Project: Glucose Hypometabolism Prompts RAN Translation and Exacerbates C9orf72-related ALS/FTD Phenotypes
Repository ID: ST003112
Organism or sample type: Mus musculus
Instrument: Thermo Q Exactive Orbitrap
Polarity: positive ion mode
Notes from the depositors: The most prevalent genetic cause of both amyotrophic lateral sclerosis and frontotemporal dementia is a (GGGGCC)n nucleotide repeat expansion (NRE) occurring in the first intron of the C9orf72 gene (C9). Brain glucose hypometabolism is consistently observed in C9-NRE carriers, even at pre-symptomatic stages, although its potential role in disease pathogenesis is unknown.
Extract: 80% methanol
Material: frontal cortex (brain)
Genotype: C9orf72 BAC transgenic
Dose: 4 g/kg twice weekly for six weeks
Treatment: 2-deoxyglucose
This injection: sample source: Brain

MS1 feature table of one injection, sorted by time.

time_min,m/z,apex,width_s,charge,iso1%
6.15,313.090,7.0e4,11,-,-
6.15,307.150,5.9e4,14,-,-
6.15,126.066,5.7e4,58,-,-
6.15,191.022,4.4e4,11,-,-
6.15,269.149,4.1e4,10,-,-
6.15,157.097,4.1e4,37,-,-
6.15,209.117,4.0e4,10,-,-
6.15,313.186,3.2e4,8,-,-
6.15,138.066,3.1e4,73,-,-
6.15,161.031,3.0e4,18,-,-
6.15,212.083,3.0e4,28,-,-
6.15,200.043,2.6e4,8,-,-
6.17,88.075,3.0e5,15,-,-
6.17,160.024,2.1e5,18,-,-
6.17,167.125,1.1e5,32,-,-
6.17,244.132,6.1e4,22,-,-
6.17,272.099,4.7e4,11,-,-
6.17,243.169,3.7e4,11,-,-
6.17,224.113,3.4e4,11,-,-
6.17,148.060,3.4e4,51,-,-
6.17,469.173,3.2e4,6,-,-
6.17,147.112,2.5e4,15,-,-
6.19,154.072,3.3e5,15,1,9
6.19,180.101,2.0e5,19,-,-
6.19,276.180,1.9e5,10,-,-
6.19,167.081,9.4e4,55,-,-
6.19,231.170,9.0e4,13,-,-
6.19,159.020,8.7e4,16,-,-
6.19,201.051,7.8e4,16,-,-
6.19,159.033,7.6e4,18,-,-
6.19,119.035,7.0e4,9,-,-
6.19,175.998,5.8e4,19,-,-
6.19,269.160,5.6e4,11,-,-
6.19,329.004,5.6e4,94,-,-
6.19,286.175,5.3e4,15,-,-
6.19,247.096,4.6e4,40,-,-
6.19,159.036,3.9e4,14,-,-
6.19,274.080,3.6e4,11,-,-
6.19,223.107,3.4e4,13,-,-
6.19,127.111,3.1e4,27,-,-
6.21,252.144,1.5e5,13,-,-
6.21,208.132,1.3e5,38,1,21
6.21,222.148,1.0e5,44,-,-
6.21,160.061,6.9e4,13,-,-
6.21,202.991,6.3e4,22,-,-
6.21,119.060,3.3e4,65,-,-
6.21,179.069,2.6e4,5,-,-
6.23,222.036,1.4e5,15,-,-
6.23,196.102,1.3e5,20,-,-
6.23,142.086,5.0e4,50,-,-
6.23,235.013,4.1e4,15,-,-
6.23,240.159,3.1e4,45,-,-
6.23,173.078,2.9e4,9,-,-
6.23,200.063,2.5e4,14,-,-
6.23,383.133,2.5e4,9,-,-
6.25,137.051,4.8e5,14,-,-
6.25,311.039,4.1e5,13,1,10
6.25,137.041,4.0e5,13,-,-
6.25,137.039,1.8e5,15,-,-
6.25,276.039,1.6e5,18,1,12
6.25,371.051,1.4e5,13,-,-
6.25,296.062,1.2e5,13,-,-
6.25,196.983,1.1e5,14,-,-
6.25,155.081,9.6e4,84,-,-
6.25,339.029,6.1e4,15,-,-
6.25,231.083,5.5e4,8,-,-
6.25,317.016,4.9e4,18,-,-
6.25,209.101,4.2e4,9,-,-
6.25,83.063,3.6e4,33,-,-
6.25,189.102,3.5e4,18,-,-
6.27,317.047,1.3e5,13,-,-
6.27,453.085,2.5e4,8,-,-
6.29,99.055,1.4e5,15,-,-
6.29,217.104,3.9e4,8,-,-
6.29,370.114,3.3e4,11,-,-
6.31,122.096,4.3e5,32,1,10
6.31,219.133,1.0e5,24,-,-
6.31,186.091,9.2e4,23,-,-
6.31,295.046,9.1e4,15,-,-
6.31,393.033,3.9e4,14,-,-
6.31,111.091,2.6e4,33,-,-
6.33,121.072,1.3e5,12,-,-
6.33,224.038,5.7e4,11,-,-
6.36,165.102,2.6e5,18,-,-
6.36,185.107,8.5e4,23,-,-
6.36,84.081,7.0e4,50,-,-
6.36,181.038,4.3e4,16,-,-
6.36,200.046,3.2e4,12,-,-
6.36,298.021,2.5e4,17,-,-
6.38,159.007,3.5e4,12,-,-
6.38,240.133,2.9e4,13,-,-
6.40,241.060,3.6e5,16,1,9
6.40,149.107,1.3e5,22,-,-
6.40,219.039,1.1e5,12,-,-
6.40,260.066,9.1e4,12,-,-
6.40,184.056,6.4e4,16,-,-
6.40,225.082,4.6e4,17,-,-
6.40,286.150,4.0e4,18,-,-
6.40,240.079,3.3e4,13,-,-
6.40,250.079,3.1e4,13,-,-
6.40,244.088,2.7e4,13,-,-
6.40,218.965,2.7e4,6,-,-
6.40,260.055,2.6e4,14,-,-
6.40,134.060,2.5e4,40,-,-
6.42,203.062,4.4e4,16,-,-
6.42,280.128,3.3e4,16,-,-
6.42,232.091,2.7e4,25,-,-
6.44,182.026,1.4e5,14,-,-
6.44,144.927,4.1e4,17,-,-
6.47,241.010,3.6e4,16,-,-
6.49,112.050,1.9e5,21,-,-
6.49,202.154,1.4e5,14,-,-
6.51,196.123,3.5e4,13,-,-
6.53,139.097,3.0e5,14,1,6
6.53,228.097,9.4e4,20,-,-
6.53,135.055,2.9e4,59,-,-
6.53,133.076,2.7e4,67,-,-
6.55,244.111,7.6e4,10,-,-
6.55,230.093,7.2e4,23,-,-
6.55,222.129,6.4e4,15,-,-
6.55,174.112,4.8e4,16,-,-
6.55,256.096,3.1e4,5,-,-
6.55,173.078,2.7e4,11,-,-
6.55,190.107,2.7e4,18,-,-
6.57,243.169,4.1e5,9,1,17
6.57,186.123,1.4e5,13,-,-
6.57,120.102,1.4e5,12,-,-
6.57,189.123,1.3e5,14,-,-
6.57,270.147,6.6e4,9,-,-
6.57,185.114,4.3e4,61,-,-
6.57,167.117,3.4e4,47,-,-
6.57,162.008,2.6e4,10,-,-
6.57,232.169,2.5e4,22,-,-
6.60,74.096,3.8e5,69,-,-
6.60,401.249,2.2e5,8,1,17
6.60,363.704,1.4e5,14,2,46
6.60,302.123,1.2e5,6,-,-
6.60,190.086,1.1e5,11,-,-
6.60,103.054,8.7e4,11,-,-
6.60,438.237,8.2e4,9,-,-
6.60,160.133,7.1e4,12,-,-
6.60,167.083,6.4e4,6,-,-
6.60,368.038,5.0e4,9,-,-
6.60,115.123,4.4e4,38,-,-
6.60,150.077,3.7e4,10,-,-
6.60,177.110,3.6e4,18,-,-
6.60,107.049,3.5e4,9,-,-
6.60,142.097,3.5e4,10,-,-
6.60,208.074,3.3e4,23,-,-
6.60,202.085,3.3e4,17,-,-
6.60,151.122,2.8e4,18,-,-
6.60,231.133,2.7e4,14,-,-
6.60,164.081,2.7e4,50,-,-
6.60,142.049,2.7e4,23,-,-
6.60,135.080,2.6e4,12,-,-
6.60,132.076,2.6e4,10,-,-
6.60,410.137,2.5e4,6,-,-
6.62,210.049,3.0e5,13,1,11
6.62,146.980,2.0e5,24,-,-
6.62,118.065,1.9e5,11,-,-
6.62,144.080,1.8e5,11,1,12
6.62,174.098,8.3e4,8,-,-
6.62,169.060,8.1e4,10,-,-
6.62,131.049,5.9e4,9,-,-
6.62,245.149,5.6e4,9,-,-
6.62,139.086,4.9e4,59,-,-
6.62,264.053,4.5e4,9,-,-
6.62,226.023,4.4e4,6,-,-
6.62,192.101,4.0e4,8,-,-
6.62,286.085,3.8e4,10,-,-
6.62,397.109,3.7e4,9,-,-
6.62,181.097,3.6e4,14,-,-
6.62,170.081,3.3e4,26,-,-
6.62,250.042,3.0e4,6,-,-
6.62,164.091,2.7e4,6,-,-
6.62,175.118,2.6e4,8,-,-
6.62,145.985,2.6e4,13,-,-
6.64,178.133,1.5e5,6,-,-
6.64,212.102,1.0e5,9,-,-
6.64,100.112,8.2e4,63,-,-
6.64,149.059,7.4e4,10,-,-
6.64,129.065,5.8e4,83,-,-
6.64,292.052,5.1e4,13,-,-
6.64,161.107,4.9e4,10,-,-
6.64,286.035,4.6e4,8,-,-
6.64,758.218,4.2e4,62,-,-
6.64,391.092,3.1e4,6,-,-
6.64,310.174,3.1e4,10,-,-
6.64,263.031,2.9e4,19,-,-
6.64,105.074,2.8e4,21,-,-
6.64,158.012,2.8e4,26,-,-
6.64,148.075,2.6e4,8,-,-
6.66,185.064,1.8e5,9,-,-
6.66,128.953,1.4e5,32,-,-
6.66,613.280,9.4e4,13,-,-
6.66,327.061,7.6e4,10,-,-
6.66,131.081,5.3e4,69,-,-
6.66,252.158,4.2e4,14,-,-
6.68,176.106,4.0e5,18,-,-
6.68,85.028,2.0e5,5,-,-
6.68,151.144,1.7e5,8,-,-
6.68,174.148,8.2e4,13,-,-
6.68,141.102,5.3e4,15,-,-
6.68,226.047,5.1e4,22,-,-
6.68,197.129,2.5e4,18,-,-
6.70,204.182,6.7e4,13,-,-
6.70,167.048,5.9e4,14,-,-
6.70,139.122,5.3e4,37,-,-
6.70,322.909,5.1e4,21,-,-
6.72,113.107,6.6e4,33,-,-
6.72,262.980,6.2e4,24,-,-
6.72,146.018,5.3e4,94,-,-
6.72,102.034,2.8e4,15,-,-
6.74,154.086,1.3e5,20,-,-
6.74,210.169,5.3e4,9,-,-
6.76,106.086,8.6e4,12,-,-
6.76,100.111,7.9e4,10,-,-
6.76,242.052,6.0e4,24,-,-
6.78,85.028,3.6e5,7,-,-
6.78,145.049,3.6e5,14,-,-
6.78,222.004,2.0e5,34,-,-
6.78,107.070,1.9e5,101,-,-
6.78,205.104,1.8e5,14,-,-
6.78,407.237,1.7e5,9,-,-
6.78,304.174,6.8e4,15,-,-
6.81,204.107,3.1e5,16,-,-
6.81,204.141,2.8e5,14,-,-
6.81,243.059,1.6e5,11,-,-
6.81,176.065,1.2e5,10,-,-
6.81,112.075,9.5e4,15,-,-
6.81,87.100,9.1e4,11,-,-
6.81,271.095,8.9e4,9,-,-
6.81,179.137,6.9e4,16,-,-
6.81,72.081,6.4e4,6,-,-
6.83,204.083,1.1e5,7,-,-
6.83,204.048,9.7e4,15,-,-
6.83,184.063,5.2e4,9,-,-
6.83,131.118,3.2e4,64,-,-
6.85,132.096,1.7e5,9,-,-
6.85,88.112,1.6e5,16,-,-
6.85,132.106,1.3e5,10,-,-
6.85,179.993,4.3e4,10,-,-
6.85,167.117,3.0e4,9,-,-
6.85,146.165,2.6e4,11,-,-
6.87,160.096,1.7e5,15,-,-
6.87,112.050,1.0e5,15,-,-
6.87,208.153,6.6e4,17,-,-
6.89,102.091,4.7e5,31,-,-
6.89,313.051,1.8e5,25,-,-
6.89,389.344,7.9e4,179,-,-
6.89,224.127,7.6e4,12,-,-
6.89,187.068,5.5e4,5,-,-
6.89,208.990,5.4e4,38,-,-
6.91,127.072,7.4e4,10,-,-
6.91,212.102,4.1e4,11,-,-
6.91,209.127,3.9e4,7,-,-
6.91,165.102,3.8e4,10,-,-
6.93,118.081,4.4e5,6,-,-
6.93,118.082,2.9e5,5,-,-
6.93,108.080,1.7e5,38,-,-
6.93,321.201,1.7e5,9,-,-
6.93,118.079,1.6e5,11,-,-
6.93,118.078,9.1e4,11,-,-
6.93,449.057,7.0e4,12,-,-
6.93,152.056,6.6e4,12,-,-
6.93,354.077,6.5e4,7,-,-
6.93,217.154,4.6e4,12,-,-
6.93,161.070,3.9e4,35,-,-
6.95,191.048,2.7e5,10,-,-
6.95,140.068,2.1e5,10,-,-
6.95,581.131,1.2e5,16,1,15
6.95,177.136,9.8e4,11,-,-
6.95,307.121,8.0e4,22,-,-
6.95,386.165,5.7e4,7,-,-
6.95,408.147,4.8e4,7,-,-
6.95,166.051,3.9e4,37,-,-
6.97,137.040,3.5e5,9,-,-
6.97,235.164,2.8e5,9,-,-
6.97,408.081,2.0e5,18,-,-
6.97,137.052,1.4e5,12,-,-
6.97,217.118,1.1e5,11,-,-
6.97,269.106,1.1e5,20,-,-
6.97,635.134,1.1e5,12,-,-
6.97,144.065,7.2e4,10,-,-
6.97,370.171,7.0e4,11,-,-
6.97,439.192,5.5e4,12,-,-
6.97,201.159,5.0e4,10,-,-
6.97,134.027,4.6e4,6,-,-
6.97,684.200,4.4e4,29,-,-
6.97,156.041,4.2e4,9,-,-
6.97,422.100,2.6e4,5,-,-
6.99,575.123,4.2e5,10,1,27
6.99,255.144,1.6e5,13,-,-
6.99,372.150,1.4e5,12,-,-
6.99,502.156,1.1e5,13,-,-
6.99,288.190,8.5e4,11,-,-
6.99,154.072,8.3e4,13,-,-
6.99,175.107,6.4e4,5,-,-
6.99,250.050,4.9e4,16,-,-
6.99,247.096,4.9e4,16,-,-
6.99,372.064,4.1e4,9,-,-
7.01,270.084,3.6e5,12,-,-
7.01,218.138,1.6e5,15,-,-
7.01,373.060,9.0e4,13,-,-
7.01,382.145,7.4e4,13,-,-
7.01,196.096,6.9e4,12,-,-
7.01,182.048,6.5e4,15,-,-
7.01,480.174,6.2e4,10,-,-
7.01,395.042,5.3e4,11,-,-
7.01,427.076,5.2e4,12,-,-
7.01,849.209,4.9e4,12,-,-
7.01,342.176,4.4e4,15,-,-
7.01,131.089,4.0e4,13,-,-
7.03,510.179,1.4e5,9,1,34
7.03,258.130,1.3e5,13,-,-
7.03,118.093,1.2e5,11,-,-
7.03,160.061,5.8e4,12,-,-
7.03,567.134,3.9e4,9,-,-
7.05,343.171,1.2e5,12,-,-
7.05,258.073,7.9e4,7,-,-
7.05,443.151,5.1e4,7,-,-
7.05,234.169,4.2e4,6,-,-
7.05,641.140,4.1e4,16,-,-
7.05,171.091,2.7e4,31,-,-
7.07,202.107,1.6e5,12,-,-
7.07,400.181,1.5e5,11,1,13
7.07,311.126,7.8e4,11,-,-
7.07,184.096,7.3e4,12,-,-
7.07,265.154,5.9e4,11,-,-
7.07,147.080,4.9e4,19,-,-
7.09,278.170,1.4e5,9,-,-
7.09,374.163,1.4e5,9,-,-
7.09,227.138,9.9e4,26,-,-
7.09,162.148,9.4e4,21,-,-
7.09,122.547,5.9e4,26,-,-
7.09,461.209,5.9e4,7,-,-
7.09,274.143,5.8e4,26,-,-
7.09,133.099,5.4e4,16,-,-
7.09,663.123,4.6e4,12,-,-
7.09,222.129,4.6e4,21,-,-
7.09,122.081,4.2e4,11,-,-
7.11,174.123,2.8e5,14,-,-
7.11,175.071,2.7e5,12,-,-
7.11,138.054,1.8e5,4,-,-
7.11,288.227,8.6e4,11,-,-
7.11,324.091,7.1e4,6,-,-
7.11,268.112,4.8e4,14,-,-
7.11,367.055,4.7e4,13,-,-
7.11,84.057,4.6e4,12,-,-
7.11,299.090,3.6e4,6,-,-
7.13,132.107,1.0e5,12,-,-
7.13,132.097,9.6e4,6,-,-
7.13,264.166,5.4e4,10,-,-
7.13,329.145,5.1e4,12,-,-
7.13,246.130,3.9e4,11,-,-
7.13,392.286,2.9e4,80,-,-
7.15,186.123,1.1e5,77,-,-
7.15,132.096,1.1e5,11,-,-
7.15,166.107,8.7e4,14,-,-
7.15,329.025,4.1e4,5,-,-
7.15,101.059,3.4e4,14,-,-
7.15,206.161,3.3e4,10,-,-
7.15,265.176,2.8e4,53,-,-
7.15,331.001,2.5e4,29,-,-
7.17,114.127,1.1e5,46,-,-
7.17,265.136,9.4e4,10,-,-
7.17,499.119,5.0e4,10,-,-
7.17,236.134,4.9e4,14,-,-
7.17,363.103,4.7e4,7,-,-
7.17,132.094,4.0e4,10,-,-
7.17,166.122,2.7e4,22,-,-
7.20,191.124,3.9e5,11,-,-
7.20,102.066,3.5e5,14,-,-
7.20,134.069,1.5e5,11,-,-
7.20,231.039,8.3e4,11,-,-
7.20,144.138,7.4e4,79,-,-
7.20,271.144,6.1e4,9,-,-
7.20,234.155,5.0e4,6,-,-
7.20,132.108,5.0e4,9,-,-
7.20,288.114,4.8e4,9,-,-
7.20,445.115,4.4e4,5,-,-
7.20,225.084,3.4e4,8,-,-
7.20,147.091,3.3e4,13,-,-
7.20,154.049,2.8e4,9,-,-
7.22,176.128,1.7e5,13,-,-
7.22,139.080,1.4e5,15,-,-
7.22,390.136,1.3e5,15,-,-
7.22,203.102,1.2e5,11,-,-
7.22,139.017,1.0e5,65,-,-
7.22,272.066,8.7e4,11,-,-
7.22,430.155,7.0e4,13,-,-
7.22,164.091,4.5e4,10,-,-
7.22,180.106,3.7e4,12,-,-
7.22,218.075,3.0e4,19,-,-
7.22,186.148,2.9e4,69,-,-
7.22,261.155,2.9e4,8,-,-
7.22,172.024,2.6e4,10,-,-
7.24,135.091,1.5e5,28,-,-
7.24,216.078,9.4e4,23,-,-
7.24,126.091,6.8e4,61,-,-
